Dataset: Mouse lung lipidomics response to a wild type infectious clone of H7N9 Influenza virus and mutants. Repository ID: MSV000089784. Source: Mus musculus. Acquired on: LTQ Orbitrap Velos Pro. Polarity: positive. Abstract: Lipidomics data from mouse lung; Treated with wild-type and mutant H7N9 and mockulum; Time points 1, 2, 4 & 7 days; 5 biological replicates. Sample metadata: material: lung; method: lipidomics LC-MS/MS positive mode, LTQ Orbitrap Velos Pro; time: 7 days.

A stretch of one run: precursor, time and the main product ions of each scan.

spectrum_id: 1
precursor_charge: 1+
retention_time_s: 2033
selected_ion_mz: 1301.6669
masses: [1284.9656,1271.4966,1265.6725,1258.6888,1245.4802,1230.4532,1227.9426,1219.9149,1216.8286,1153.9172,1139.5940,1131.5613,1097.3912,1080.5441,1075.5374,1016.6342,959.6669,940.1019,889.6998,883.6296,863.4883,816.5676,813.6642,806.8574,774.5369,637.2315,629.4940,616.6031]
heights: [53,12,77,41,44,15,56,22,40,58,37,31,27,49,20,38,49,29,44,38,100,56,72,54,30,9,20,65]

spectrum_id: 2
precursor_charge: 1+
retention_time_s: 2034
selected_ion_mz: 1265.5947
masses: [645.3331,644.3517,643.3420]
heights: [57,100,58]

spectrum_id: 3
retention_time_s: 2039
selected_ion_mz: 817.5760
masses: [799.5806,798.6278,772.5848,771.9646,754.5681,736.6212,632.6268,631.5822,600.6276,482.0694,481.2268,480.3839,479.2252,463.2380,462.3308,461.1907,459.3004,457.2047,338.2421,337.2350,195.9666,194.9607,183.9637]
heights: [17,2,6,3,10,3,17,3,2,2,74,3,11,4,4,4,6,22,91,100,4,8,3]

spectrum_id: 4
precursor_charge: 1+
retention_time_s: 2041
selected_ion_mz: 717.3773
masses: [700.5358,699.5377,681.4838,675.3904,673.6779,672.4409,659.5707,655.7169,654.5409,653.7743,643.4542,636.7634,635.1761,634.5154,619.5948,610.1898,576.5060,561.5436,545.2361,536.4988,532.7705,529.3577,522.2230,513.4573,503.6682,500.5644,491.3802,445.2468,443.2380,421.4279,399.4600,379.3033,359.3007,184.9849,184.0760,157.1143]
heights: [34,100,11,14,8,8,11,12,10,7,10,6,8,13,69,13,11,12,16,7,7,14,8,9,9,7,9,7,8,7,7,8,8,13,22,8]

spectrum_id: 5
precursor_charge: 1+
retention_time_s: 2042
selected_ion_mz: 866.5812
masses: [849.4928,848.5573,821.5010,803.5271,802.6510,785.5703,779.6188,681.6484,649.6475,530.3099,512.2894,511.1971,506.2527,505.3431,488.3075,487.2109,482.2968,481.3122,463.3035,462.2346,388.3094,387.2630,386.2721,385.3179,363.2713,362.2792,361.2585,339.2205,338.2102,337.2259]
heights: [4,47,21,20,5,19,2,23,5,3,6,5,13,12,4,3,9,10,5,3,3,100,23,15,6,7,7,11,34,99]

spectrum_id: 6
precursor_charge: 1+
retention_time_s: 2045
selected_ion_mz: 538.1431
masses: [471.3670,466.1623,449.0667,419.8525,417.0342,415.0385,378.7914,361.0288,346.9734,345.9768,344.9751,343.0177,328.9588,319.3117,301.0586,300.0619,299.0612,283.0481,282.0515,281.0509,241.0913,225.0426,223.0630,221.0839,184.0730,167.0551,151.0412,150.0432,149.0449,147.8324,147.0653,133.1199,122.8774,109.8976,109.8469,104.1069]
heights: [4,4,4,5,53,9,4,11,24,8,7,6,6,5,64,27,66,55,23,42,5,5,8,9,23,14,16,7,62,4,5,4,4,4,4,100]

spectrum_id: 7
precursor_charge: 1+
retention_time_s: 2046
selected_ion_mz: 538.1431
masses: [521.1092,505.1504,493.3965,492.4748,475.3950,283.0961,282.0692,281.0429]
heights: [100,30,12,8,3,7,4,7]

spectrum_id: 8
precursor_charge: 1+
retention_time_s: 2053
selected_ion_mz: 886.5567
masses: [869.5656,868.5452,854.9015,851.7211,850.5253,841.5919,836.8318,828.7196,828.0377,827.0129,812.4604,811.5765,810.6097,799.6169,787.7788,774.6360,768.4861,756.7092,741.6185,732.4067,730.5734,712.6157,701.6658,700.6335,683.5475,680.1005,644.5924,628.4159,626.6085,625.6117,543.5076,526.2423,510.0215,509.2425,485.2121,342.3304]
heights: [19,69,10,6,9,16,6,7,14,9,35,7,12,49,10,8,7,7,7,6,6,8,66,10,7,9,6,8,33,6,7,9,6,100,89,15]

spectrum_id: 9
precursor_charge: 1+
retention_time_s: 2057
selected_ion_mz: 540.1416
masses: [531.9086,523.0885,521.6096,506.9917,503.7528,495.5299,494.8048,482.3412,480.4982,479.6552,477.3906,476.3900,466.4050,459.5013,437.4831,340.2644,327.3363,295.2540,285.1349,284.1080,283.1213,123.0688]
heights: [2,100,11,11,3,25,5,5,4,2,37,4,2,9,3,2,4,3,3,3,4,3]

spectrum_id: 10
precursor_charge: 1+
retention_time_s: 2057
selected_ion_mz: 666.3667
masses: [621.3095,565.2476,509.1842,453.1223,433.1529,335.1766,279.1141,271.2055,223.0517,215.1428]
heights: [100,12,42,9,6,9,9,7,4,3]

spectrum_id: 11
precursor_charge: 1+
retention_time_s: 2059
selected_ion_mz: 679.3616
masses: [662.6869,661.9197,660.8673,647.7758,637.9323,633.5994,632.7115,621.2761,619.4919,600.5973,593.7886,591.7825,590.5928,555.1675,549.2632,547.4185,538.4473,515.3843,505.5755,494.4533,491.2885,487.1985,457.0356,453.4558,431.4557,415.2077,411.4382,390.3477,370.3308,361.3816,357.3448,356.4282,354.0164,293.0861,281.3169,271.2209]
heights: [36,100,65,17,18,13,15,79,31,14,49,21,14,15,14,23,21,42,22,30,15,19,34,18,20,14,15,13,16,14,18,18,13,20,17,15]

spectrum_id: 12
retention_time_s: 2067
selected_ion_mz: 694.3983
masses: [660.1969,604.3848,588.5696,569.7576,551.4999,497.9807,200.7667,184.0730,180.2036,126.0357,100.1120]
heights: [6,5,7,6,15,7,5,100,6,6,12]

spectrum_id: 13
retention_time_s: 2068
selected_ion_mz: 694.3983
masses: [677.5990,676.5371,675.8824,662.5941,659.4250,649.3317,636.6153,635.4125,634.3074,631.6439,618.2055,613.6663,596.6348,595.5334,585.4546,579.6130,577.3986,571.6445,564.4380,551.6230,549.5082,531.0762,521.5142,509.5373,503.8295,499.2353,492.7760,443.3913,437.2061,363.4355,336.1149,327.7643,269.9363,260.2911,197.0691,184.1030]
heights: [85,67,36,12,52,40,36,30,28,83,13,25,18,14,12,23,16,18,12,100,13,16,13,31,14,12,16,12,27,14,13,14,12,12,12,57]

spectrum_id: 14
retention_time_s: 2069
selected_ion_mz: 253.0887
masses: [236.1978,235.1663,211.0182,208.1275,207.2378,197.1722,195.7968,194.9876,193.1253,189.1463,177.0494,175.0909,169.0480,165.1147,155.1266,153.2027,147.0614,141.1248,139.1784,125.1633,123.0814,111.1180]
heights: [3,100,89,3,18,8,3,76,22,4,3,3,7,4,2,4,2,3,2,5,3,4]

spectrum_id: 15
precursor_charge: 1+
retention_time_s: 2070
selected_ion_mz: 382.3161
masses: [365.2782,364.2517,337.1720,323.3543,322.1606,319.2234,175.0348,103.0228]
heights: [9,18,22,4,3,2,46,100]

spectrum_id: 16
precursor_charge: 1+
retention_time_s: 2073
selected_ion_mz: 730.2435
masses: [667.1851,666.4263,651.2617,650.3895,519.1746,463.1517,445.0948,429.0797,371.0732,355.0607,341.0700,315.0570,297.0296,281.0580,266.9727,223.0209,207.0035]
heights: [38,7,6,3,14,4,99,100,63,35,5,6,13,14,3,19,7]

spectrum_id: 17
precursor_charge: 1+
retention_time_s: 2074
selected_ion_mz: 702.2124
masses: [685.5246,684.5161,683.8482,681.6646,667.2583,666.5140,665.3923,651.3792,642.6309,617.3390,603.6569,589.7254,565.2842,519.0987,467.3594,463.2597,462.3962,446.0373,445.1764,439.4922,429.1662,371.8198,371.0877,355.0379,341.2033,317.1509,314.9438,297.0112,281.1586,223.0303,207.1372]
heights: [6,8,3,3,100,25,9,5,5,3,3,3,3,6,2,5,2,3,92,3,78,3,74,38,3,2,8,15,18,30,12]

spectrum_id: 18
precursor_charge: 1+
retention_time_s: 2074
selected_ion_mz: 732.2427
masses: [669.2095,668.0740,653.1649,521.2466,520.2745,503.2435,447.1462,446.1725,445.1917,431.2528,430.1799,429.1595,373.0913,372.1799,371.1516,357.1475,356.1971,355.0851,343.1156,341.1132,317.1940,299.0677,298.1536,297.0276,283.1597,282.0676,281.0370,269.0624,267.1046,225.2253,224.0476,223.0469,207.0831,184.2339]
heights: [41,10,8,7,4,3,100,28,35,62,27,38,46,21,27,14,14,21,3,4,2,9,6,8,3,4,8,3,3,3,11,17,6,10]

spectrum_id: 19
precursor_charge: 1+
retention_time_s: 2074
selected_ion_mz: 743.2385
masses: [725.6593,724.5623,698.4353,697.3597,685.4026,683.5430,680.5469,669.2684,665.7803,663.9720,662.2947,661.4552,659.4705,656.5052,655.4875,652.4834,644.5735,643.3304,637.0316,633.6041,631.5535,569.4943,564.5148,559.4647,553.7109,548.4167,507.4742,491.3887,481.1999,479.3686,441.2948,439.3387,428.0344,369.3526,319.2567,283.2602]
heights: [45,26,100,23,44,40,72,25,32,36,23,15,27,17,28,23,29,15,19,21,14,28,23,31,26,47,16,17,19,14,19,21,23,16,16,18]

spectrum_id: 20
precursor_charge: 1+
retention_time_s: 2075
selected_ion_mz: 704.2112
masses: [687.1981,686.2906,669.1158,659.5901,653.3696,652.7275,522.5065,521.3943,464.7828,447.1166,446.2409,445.1626,431.1194,430.1015,429.1423,389.1595,373.1347,372.1447,371.0915,357.0762,355.0778,343.0769,316.9212,315.0915,299.1257,298.1867,297.0961,283.0922,282.0150,281.1064,251.0877,225.0264,223.9824,223.0709,206.9269,184.0667]
heights: [4,19,100,4,5,10,3,3,7,62,20,20,23,9,16,3,26,11,20,13,7,4,3,5,4,5,4,4,4,9,3,4,3,8,8,4]

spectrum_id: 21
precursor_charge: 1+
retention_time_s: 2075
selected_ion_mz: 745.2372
masses: [735.8964,728.5255,727.7825,727.0707,712.1818,694.6085,687.6113,660.8313,657.4769,656.5146,647.7004,646.9413,627.2823,615.5300,611.4207,605.0991,570.5472,563.5222,560.6949,559.4191,523.1614,510.4325,505.3871,471.2615,463.1602,432.4543,409.1954,408.3347,401.8745,391.0627,369.1822,360.2889,333.2557,305.3336,215.1096,184.0429]
heights: [19,19,99,40,20,12,39,24,22,14,21,12,22,13,11,42,17,12,27,17,30,17,21,12,12,21,18,14,11,16,17,28,19,11,18,100]

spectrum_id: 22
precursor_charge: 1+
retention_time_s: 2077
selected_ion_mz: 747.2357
masses: [730.6150,729.6481,728.6360,717.7910,710.5099,704.5990,687.6613,655.7694,649.6066,645.6238,618.0798,615.3926,606.7408,606.0417,604.5582,582.1925,575.5800,564.6147,563.3144,531.7030,507.4063,496.3832,490.5944,463.3240,445.3030,441.4909,439.3121,435.7701,407.2894,383.7736,377.0376,357.3080,356.2474,311.1486,257.2538,184.0189]
heights: [7,28,11,3,3,7,7,3,16,3,3,3,5,5,6,3,3,3,3,5,4,4,4,3,3,5,7,3,3,6,3,3,3,3,3,100]

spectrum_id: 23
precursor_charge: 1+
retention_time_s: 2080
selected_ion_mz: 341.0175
masses: [326.0707,324.9473,323.3181,322.3348,312.3820,306.3318,305.3800,297.1650,295.2389,284.3288,283.2036,281.3272,279.1629,271.2159,269.2380,267.2629,265.2632,253.1774,249.2482,243.1020,223.1468,211.0906,208.2431,185.1985,139.1277,137.1654,135.1013,129.1290,123.1262,109.1006,99.1381,95.1203]
heights: [20,100,82,17,2,5,40,2,6,3,9,17,3,2,2,7,3,2,3,3,3,2,3,2,4,5,2,3,5,2,2,5]

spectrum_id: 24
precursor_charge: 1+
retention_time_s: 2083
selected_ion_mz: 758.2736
masses: [741.3896,740.5999,739.9498,736.7616,722.7095,713.5667,700.4613,699.5985,698.6342,697.5381,695.5291,676.4756,660.6222,659.7333,643.4818,617.5692,616.5424,599.6655,575.6578,574.7621,573.4684,565.6078,544.2144,520.2209,503.1251,445.4402,429.1935,421.1613,415.1992,355.0814,341.0515,281.0129,264.9584,221.0780,185.0725,184.0257]
heights: [5,17,7,4,3,4,3,12,25,3,9,4,3,4,4,35,3,3,4,3,3,3,3,6,88,3,61,4,7,15,14,70,5,5,8,100]

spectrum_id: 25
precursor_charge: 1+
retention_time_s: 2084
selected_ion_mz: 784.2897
masses: [766.6031,765.7117,725.6213,724.6003,648.5634,647.5659,643.5405,642.6616,629.5540,599.5217,577.5009,527.3522,515.4234,503.3670,474.3221,473.2756,455.2977,445.2330,421.3190,367.3184,364.3222,355.0768,349.3086,337.3235,331.3224,311.2802,301.2990,293.2320,263.1564,245.1633,223.0866,211.1012,209.1250,207.9746,185.0750,183.8680]
heights: [48,15,11,21,12,25,53,11,10,58,13,23,14,13,26,100,11,12,41,15,20,11,10,25,14,11,13,16,12,11,17,15,13,10,12,51]

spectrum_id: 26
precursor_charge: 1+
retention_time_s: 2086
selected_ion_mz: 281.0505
masses: [266.9803,265.1031,264.1642,263.2888,262.1063,253.3193,245.1705,239.0847,236.1918,235.2025,223.1456,221.2063,217.0995,206.9036,205.0213,203.2022,199.2269,197.0985,189.1984,179.1165,169.0941,163.0955,159.1497,155.1859,151.1924,147.0312,138.0643,137.1292,135.1192,123.0206,113.0248,112.0130,105.0398]
heights: [2,3,14,100,3,6,16,7,4,11,8,27,3,8,2,2,4,2,3,4,4,4,3,5,4,3,3,3,3,8,2,2,4]

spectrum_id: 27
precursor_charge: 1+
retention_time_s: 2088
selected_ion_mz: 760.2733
masses: [743.4493,742.6061,741.5629,715.4539,700.3916,673.5432,642.4976,638.2811,619.6654,618.8699,575.6476,565.1901,520.5166,505.1770,504.0736,503.1736,476.3524,474.3579,473.4103,431.3250,430.2473,429.1679,390.2332,371.0250,362.4095,356.1072,355.1223,341.8772,341.0081,337.3671,283.1262,282.0785,281.0097,269.2951,185.0907,184.0096]
heights: [22,25,7,4,9,4,4,5,9,4,62,7,6,25,7,8,7,20,19,8,7,9,4,13,4,5,9,5,5,4,15,9,35,6,5,100]

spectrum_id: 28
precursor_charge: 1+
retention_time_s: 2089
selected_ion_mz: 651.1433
masses: [633.5375,632.5123,619.3315,615.5525,606.5713,605.6628,595.3581,593.4410,592.1510,591.3165,588.3254,587.5263,577.3434,563.4354,521.2804,510.5255,489.0706,465.5602,463.2310,445.1559,441.3705,429.0839,389.0835,379.3438,367.2286,355.0452,341.3177,294.9753,287.2654,268.1661,251.2012,239.1846,221.0297,211.0725,197.0415,194.9958]
heights: [58,51,24,19,16,55,100,13,19,42,16,18,28,21,16,14,15,15,17,38,13,58,13,12,16,29,79,18,14,12,14,14,43,13,14,14]

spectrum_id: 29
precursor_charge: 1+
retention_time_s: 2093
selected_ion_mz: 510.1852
masses: [461.7909,461.1358,460.3235,313.0858,239.0435,238.0434,237.0377]
heights: [5,100,5,2,14,5,14]

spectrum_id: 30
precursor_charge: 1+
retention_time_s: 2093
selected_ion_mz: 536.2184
masses: [503.1034,415.0365,359.0280,355.0688,344.9760,341.0180,326.9650,299.0616,281.0510,239.0948,237.0807,225.0430,223.0635,221.0841,167.0551,149.0447,147.0657]
heights: [3,50,16,3,22,12,5,100,85,4,3,5,11,11,10,57,4]
